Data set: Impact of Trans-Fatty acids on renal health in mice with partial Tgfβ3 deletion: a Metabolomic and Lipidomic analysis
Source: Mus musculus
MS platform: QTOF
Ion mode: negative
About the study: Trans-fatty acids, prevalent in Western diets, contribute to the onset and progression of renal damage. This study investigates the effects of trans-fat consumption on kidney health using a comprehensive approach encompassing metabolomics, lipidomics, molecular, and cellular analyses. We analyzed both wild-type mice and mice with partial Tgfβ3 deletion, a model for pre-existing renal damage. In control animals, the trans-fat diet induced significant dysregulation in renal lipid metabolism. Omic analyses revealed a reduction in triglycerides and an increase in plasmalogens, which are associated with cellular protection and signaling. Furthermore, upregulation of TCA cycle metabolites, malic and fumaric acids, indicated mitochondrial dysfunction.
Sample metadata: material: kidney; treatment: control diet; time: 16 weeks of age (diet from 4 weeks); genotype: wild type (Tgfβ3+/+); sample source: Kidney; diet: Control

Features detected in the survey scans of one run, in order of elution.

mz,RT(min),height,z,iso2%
276.895,25.39,1.1e3,-,-
459.001,25.39,1.0e3,-,-
328.955,25.42,1.3e3,-,-
274.863,25.42,1.1e3,-,-
373.954,25.44,3.0e3,1,-
160.842,25.47,2.8e3,-,-
219.951,25.47,1.6e3,-,-
250.941,25.47,1.2e3,-,-
336.864,25.49,2.4e3,-,-
258.982,25.49,1.2e3,-,-
236.947,25.49,1.1e3,-,-
124.934,25.49,1.0e3,-,-
950.945,25.51,1.1e3,-,-
162.933,25.57,1.2e3,-,-
164.837,25.57,1.0e3,-,-
473.284,25.59,1.2e3,-,-
344.863,25.59,1.1e3,-,-
297.901,25.59,1.1e3,-,-
290.934,25.59,1.1e3,-,-
390.875,25.59,1.0e3,-,-
269.131,25.62,1.2e3,-,-
462.976,25.64,1.1e3,-,-
845.948,25.66,2.9e3,-,-
184.889,25.67,1.0e3,-,-
556.814,25.69,1.1e3,-,-
276.898,25.69,1.1e3,-,-
404.977,25.69,1.0e3,-,-
248.885,25.71,1.1e3,-,-
295.991,25.74,1.1e3,-,-
459.001,25.76,1.1e3,-,-
278.906,25.77,1.0e3,-,-
188.933,25.79,2.1e3,-,-
328.956,25.79,1.6e3,-,-
61.989,25.79,1.2e3,-,-
447.974,25.79,1.1e3,-,-
480.879,25.81,1.2e3,-,-
355.029,25.81,1.1e3,-,-
375.951,25.82,1.6e3,-,-
374.955,25.82,1.0e3,-,-
256.934,25.84,1.3e3,-,-
236.927,25.86,1.2e3,-,-
188.942,25.87,1.8e3,-,-
305.863,25.89,1.7e3,-,-
404.978,25.91,1.1e3,-,-
426.969,25.92,2.0e3,-,-
324.888,25.94,1.9e3,-,-
116.986,25.94,1.6e3,-,-
188.933,25.96,2.0e3,-,-
188.947,25.96,2.0e3,-,-
842.948,25.96,1.2e3,-,-
303.882,25.97,1.2e3,-,-
152.900,25.97,1.0e3,-,-
776.959,25.99,1.5e3,-,-
473.284,25.99,1.3e3,-,-
792.951,25.99,1.2e3,-,-
254.933,26.01,1.3e3,-,-
269.130,26.01,1.2e3,-,-
1049.934,26.02,1.0e3,-,-
219.951,26.04,1.3e3,-,-
246.936,26.07,1.2e3,-,-
236.948,26.07,1.1e3,-,-
172.867,26.09,2.1e3,-,-
806.967,26.12,1.1e3,-,-
579.809,26.14,1.1e3,-,-
148.949,26.16,1.1e3,-,-
738.950,26.19,1.2e3,-,-
144.922,26.21,1.1e3,-,-
196.920,26.21,1.1e3,-,-
131.968,26.22,1.0e3,-,-
447.975,26.24,1.3e3,-,-
608.806,26.24,1.2e3,-,-
233.945,26.24,1.2e3,-,-
256.934,26.24,1.0e3,-,-
374.954,26.26,1.2e3,-,-
666.837,26.26,1.1e3,-,-
398.884,26.27,1.2e3,-,-
539.896,26.29,1.1e3,-,-
166.923,26.31,1.1e3,-,-
462.976,26.31,1.0e3,-,-
250.145,26.31,1.0e3,-,-
781.953,26.36,1.6e3,-,-
233.942,26.36,1.1e3,-,-
421.840,26.37,1.5e3,-,-
474.840,26.39,1.3e3,-,-
862.946,26.39,1.0e3,-,-
188.933,26.41,2.0e3,-,-
123.878,26.41,1.5e3,-,-
310.859,26.42,1.1e3,-,-
354.980,26.44,1.1e3,-,-
303.861,26.46,1.2e3,-,-
511.821,26.46,1.2e3,-,-
340.203,26.46,1.1e3,-,-
100.953,26.47,3.2e3,-,-
164.837,26.47,1.3e3,-,-
270.975,26.47,1.0e3,-,-
644.849,26.49,1.1e3,-,-
181.926,26.51,1.1e3,-,-
188.947,26.52,1.9e3,-,-
295.988,26.52,1.1e3,-,-
376.927,26.52,1.1e3,-,-
217.952,26.54,1.3e3,-,-
560.977,26.54,1.2e3,-,-
219.951,26.56,1.4e3,-,-
248.937,26.56,1.3e3,-,-
336.864,26.57,2.5e3,-,-
453.788,26.57,1.0e3,-,-
447.973,26.59,1.3e3,-,-
291.884,26.59,1.1e3,-,-
533.020,26.59,1.0e3,-,-
57.961,26.59,1.0e3,-,-
219.966,26.61,1.8e3,-,-
330.893,26.61,1.1e3,-,-
336.859,26.62,2.2e3,-,-
97.946,26.62,1.1e3,-,-
305.914,26.62,1.0e3,-,-
144.870,26.62,1.0e3,-,-
188.941,26.66,2.1e3,-,-
806.969,26.66,1.0e3,-,-
152.899,26.67,1.3e3,-,-
151.892,26.72,1.0e3,-,-
147.011,26.76,1.5e3,-,-
446.905,26.77,1.6e3,-,-
305.866,26.77,1.4e3,-,-
330.896,26.77,1.1e3,-,-
576.861,26.77,1.1e3,-,-
178.978,26.79,1.8e3,-,-
219.951,26.79,1.4e3,-,-
319.890,26.79,1.3e3,-,-
276.897,26.79,1.3e3,-,-
728.807,26.79,1.0e3,-,-
165.041,26.79,1.0e3,-,-
392.884,26.82,1.1e3,-,-
842.947,26.82,1.0e3,-,-
175.910,26.84,1.4e3,-,-
262.911,26.84,1.2e3,-,-
476.830,26.86,1.3e3,-,-
144.922,26.86,1.0e3,-,-
336.859,26.87,2.6e3,-,-
129.867,26.87,2.5e3,-,-
148.917,26.89,1.6e3,-,-
556.813,26.89,1.0e3,-,-
248.884,26.91,1.2e3,-,-
233.945,26.92,1.1e3,-,-
489.827,26.94,1.4e3,-,-
812.949,26.94,1.1e3,-,-
205.985,26.96,1.0e3,-,-
221.025,26.97,1.4e3,-,-
824.944,26.97,1.3e3,-,-
398.882,26.99,1.2e3,-,-
305.861,27.01,1.5e3,-,-
170.988,27.02,1.3e3,-,-
339.877,27.02,1.1e3,-,-
116.986,27.06,1.4e3,-,-
164.836,27.06,1.1e3,-,-
416.848,27.06,1.0e3,-,-
211.918,27.09,2.1e3,-,-
255.009,27.09,1.0e3,-,-
589.763,27.12,1.1e3,-,-
250.941,27.12,1.1e3,-,-
880.085,27.12,1.0e3,-,-
484.830,27.14,1.0e3,-,-
100.953,27.16,3.5e3,-,-
188.933,27.16,2.1e3,-,-
788.946,27.16,1.4e3,-,-
200.986,27.16,1.2e3,-,-
196.920,27.17,1.1e3,-,-
688.954,27.19,1.4e3,-,-
152.897,27.21,1.4e3,-,-
208.983,27.21,1.2e3,-,-
392.886,27.21,1.2e3,-,-
178.951,27.22,1.6e3,-,-
660.820,27.24,1.2e3,-,-
480.816,27.24,1.1e3,-,-
117.936,27.32,1.2e3,-,-
233.945,27.34,1.1e3,-,-
184.889,27.36,1.1e3,-,-
187.888,27.36,1.0e3,-,-
310.859,27.36,1.0e3,-,-
592.830,27.41,1.2e3,-,-
61.989,27.41,1.1e3,-,-
255.940,27.41,1.1e3,-,-
666.837,27.41,1.1e3,-,-
371.899,27.41,1.0e3,-,-
826.956,27.42,1.2e3,-,-
511.822,27.42,1.2e3,-,-
390.875,27.42,1.1e3,-,-
97.946,27.44,1.3e3,-,-
330.896,27.44,1.1e3,-,-
404.856,27.44,1.1e3,-,-
233.929,27.46,1.2e3,-,-
258.982,27.46,1.1e3,-,-
523.779,27.47,1.0e3,-,-
1045.935,27.47,1.0e3,-,-
304.983,27.47,1.0e3,-,-
207.920,27.49,1.6e3,-,-
248.883,27.49,1.1e3,-,-
262.911,27.49,1.1e3,-,-
303.883,27.49,1.1e3,-,-
340.857,27.51,1.7e3,-,-
236.928,27.52,1.5e3,-,-
194.951,27.54,1.1e3,-,-
539.895,27.54,1.0e3,-,-
336.865,27.56,2.5e3,-,-
188.941,27.56,1.9e3,-,-
309.858,27.56,1.2e3,-,-
200.986,27.56,1.1e3,-,-
56.964,27.56,1.1e3,-,-
340.984,27.57,1.4e3,-,-
124.934,27.61,1.1e3,-,-
113.941,27.62,1.0e3,-,-
184.920,27.62,1.0e3,-,-
339.875,27.64,1.1e3,-,-
190.888,27.67,1.1e3,-,-
163.926,27.69,1.9e3,-,-
291.884,27.69,1.1e3,-,-
100.953,27.71,3.9e3,-,-
248.886,27.71,1.3e3,-,-
144.922,27.74,1.0e3,-,-
392.883,27.77,1.1e3,-,-
365.889,27.79,1.4e3,-,-
607.039,27.81,1.2e3,-,-
416.848,27.81,1.1e3,-,-
143.950,27.82,1.1e3,-,-
288.936,27.84,3.6e3,-,-
573.790,27.86,1.3e3,-,-
117.936,27.86,1.2e3,-,-
225.915,27.86,1.1e3,-,-
233.945,27.87,1.1e3,-,-
188.946,27.91,2.1e3,-,-
188.933,27.91,2.0e3,-,-
336.877,27.91,1.7e3,-,-
362.943,27.91,1.6e3,-,-
250.982,27.91,1.2e3,-,-
418.847,27.91,1.2e3,-,-
620.779,27.91,1.1e3,-,-
162.839,27.92,2.7e3,-,-
152.899,27.92,1.4e3,-,-
150.961,27.92,1.4e3,-,-
267.934,27.94,1.2e3,-,-
466.829,27.94,1.0e3,-,-
310.859,27.96,1.1e3,-,-
162.933,27.96,1.1e3,-,-
339.876,27.99,1.3e3,-,-
208.983,27.99,1.2e3,-,-
473.283,27.99,1.0e3,-,-
308.907,27.99,1.0e3,-,-
296.990,28.01,1.1e3,-,-
144.922,28.01,1.0e3,-,-
303.861,28.02,1.1e3,-,-
512.972,28.04,1.0e3,-,-
276.898,28.06,1.3e3,-,-
476.830,28.06,1.1e3,-,-
336.859,28.07,2.5e3,-,-
297.901,28.11,1.0e3,-,-
233.945,28.12,1.2e3,-,-
250.940,28.12,1.1e3,-,-
97.946,28.14,1.2e3,-,-
191.001,28.14,1.0e3,-,-
521.775,28.17,1.2e3,-,-
443.830,28.19,2.9e3,-,-
170.988,28.19,1.3e3,-,-
166.866,28.19,1.1e3,-,-
232.892,28.19,1.0e3,-,-
188.947,28.21,1.7e3,-,-
61.989,28.21,1.2e3,-,-
162.933,28.21,1.0e3,-,-
166.923,28.22,1.1e3,-,-
806.065,28.22,1.1e3,-,-
100.953,28.24,4.0e3,-,-
188.933,28.27,2.0e3,-,-
416.849,28.27,1.1e3,-,-
458.863,28.27,1.0e3,-,-
93.035,28.31,1.4e3,-,-
954.103,28.31,1.0e3,-,-
262.859,28.32,4.2e3,-,-
439.889,28.32,1.3e3,-,-
248.884,28.34,1.4e3,-,-
376.949,28.34,1.0e3,-,-
478.825,28.39,1.1e3,-,-
256.893,28.39,1.1e3,-,-
219.951,28.41,1.6e3,-,-
144.870,28.41,1.0e3,-,-
152.901,28.44,1.2e3,-,-
250.145,28.47,1.0e3,-,-
291.885,28.49,1.1e3,-,-
638.958,28.51,1.1e3,-,-
204.891,28.51,1.1e3,-,-
838.942,28.52,1.3e3,-,-
128.932,28.52,1.2e3,-,-
342.848,28.52,1.1e3,-,-
188.933,28.54,2.0e3,-,-
321.895,28.54,1.1e3,-,-
534.019,28.54,1.0e3,-,-
336.877,28.56,1.8e3,-,-
188.947,28.56,1.8e3,-,-
340.984,28.57,1.0e3,-,-
888.938,28.61,1.4e3,-,-
290.934,28.61,1.0e3,-,-
90.905,28.62,2.8e3,-,-
190.888,28.62,1.2e3,-,-
215.866,28.64,1.6e3,-,-
291.884,28.64,1.2e3,-,-
248.937,28.64,1.2e3,-,-
336.865,28.66,2.4e3,-,-
305.863,28.66,1.8e3,-,-
482.814,28.66,1.5e3,-,-
188.940,28.67,1.8e3,-,-
134.988,28.67,1.4e3,-,-
974.932,28.67,1.1e3,-,-
295.990,28.72,1.2e3,-,-
351.907,28.72,1.1e3,-,-
398.882,28.72,1.0e3,-,-
61.989,28.74,1.3e3,-,-
412.998,28.74,1.1e3,-,-
309.858,28.77,1.2e3,-,-
148.948,28.81,1.1e3,-,-
336.864,28.82,2.8e3,-,-
488.830,28.82,2.0e3,-,-
624.799,28.82,1.0e3,-,-
162.933,28.84,1.0e3,-,-
406.861,28.86,3.1e3,-,-
353.857,28.86,1.5e3,-,-
550.800,28.87,1.1e3,-,-
608.806,28.91,1.1e3,-,-
350.861,28.92,1.6e3,-,-
225.897,28.92,1.3e3,-,-
484.832,28.92,1.1e3,-,-
275.905,28.94,1.8e3,-,-
181.926,28.94,1.5e3,-,-
246.936,28.94,1.1e3,-,-
404.856,28.94,1.0e3,-,-
310.859,28.96,1.2e3,-,-
342.850,28.96,1.1e3,-,-
878.087,28.97,1.3e3,-,-
262.911,28.97,1.2e3,-,-
337.205,28.97,1.2e3,-,-
276.897,28.99,1.3e3,-,-
620.779,28.99,1.2e3,-,-
166.866,28.99,1.1e3,-,-
545.970,28.99,1.0e3,-,-
225.026,29.01,1.0e3,-,-
392.886,29.02,1.2e3,-,-
188.933,29.04,2.1e3,-,-
219.951,29.06,1.8e3,-,-
421.841,29.06,1.6e3,-,-
191.950,29.09,2.8e3,-,-
340.984,29.09,1.0e3,-,-
365.889,29.11,1.5e3,-,-
128.877,29.14,4.1e3,-,-
152.898,29.14,1.5e3,-,-
308.906,29.14,1.1e3,-,-
154.991,29.14,1.1e3,-,-
376.950,29.16,1.0e3,-,-
416.848,29.16,1.0e3,-,-
134.960,29.17,1.0e3,-,-
367.905,29.21,1.0e3,-,-
458.863,29.24,1.1e3,-,-
164.928,29.26,2.9e3,-,-
398.884,29.26,1.0e3,-,-
225.913,29.26,1.0e3,-,-
116.986,29.27,1.4e3,-,-
233.930,29.27,1.1e3,-,-
100.953,29.29,3.4e3,-,-
466.829,29.29,1.0e3,-,-
98.939,29.32,1.6e3,-,-
542.823,29.32,1.0e3,-,-
290.934,29.32,1.0e3,-,-
255.940,29.34,1.1e3,-,-
175.910,29.34,1.0e3,-,-
191.931,29.37,1.9e3,-,-
281.952,29.37,1.1e3,-,-
119.932,29.37,1.0e3,-,-
344.979,29.37,1.0e3,-,-
304.983,29.39,1.0e3,-,-
188.933,29.41,2.1e3,-,-
556.814,29.41,1.1e3,-,-
305.860,29.42,1.4e3,-,-
166.923,29.42,1.3e3,-,-
344.862,29.42,1.0e3,-,-
957.967,29.44,1.5e3,-,-
225.916,29.44,1.3e3,-,-
154.991,29.46,1.3e3,-,-
191.001,29.46,1.0e3,-,-
336.859,29.51,2.1e3,-,-
336.877,29.51,1.8e3,-,-
236.928,29.52,1.3e3,-,-
170.988,29.52,1.1e3,-,-
122.931,29.54,2.2e3,-,-
533.020,29.54,1.5e3,-,-
489.827,29.54,1.2e3,-,-
367.904,29.54,1.1e3,-,-
267.934,29.54,1.0e3,-,-
494.872,29.54,1.0e3,-,-
236.946,29.56,1.0e3,-,-
160.976,29.57,1.7e3,-,-
97.946,29.57,1.1e3,-,-
229.917,29.59,1.1e3,-,-
191.001,29.59,1.1e3,-,-
171.875,29.61,1.2e3,-,-
324.889,29.62,1.9e3,-,-
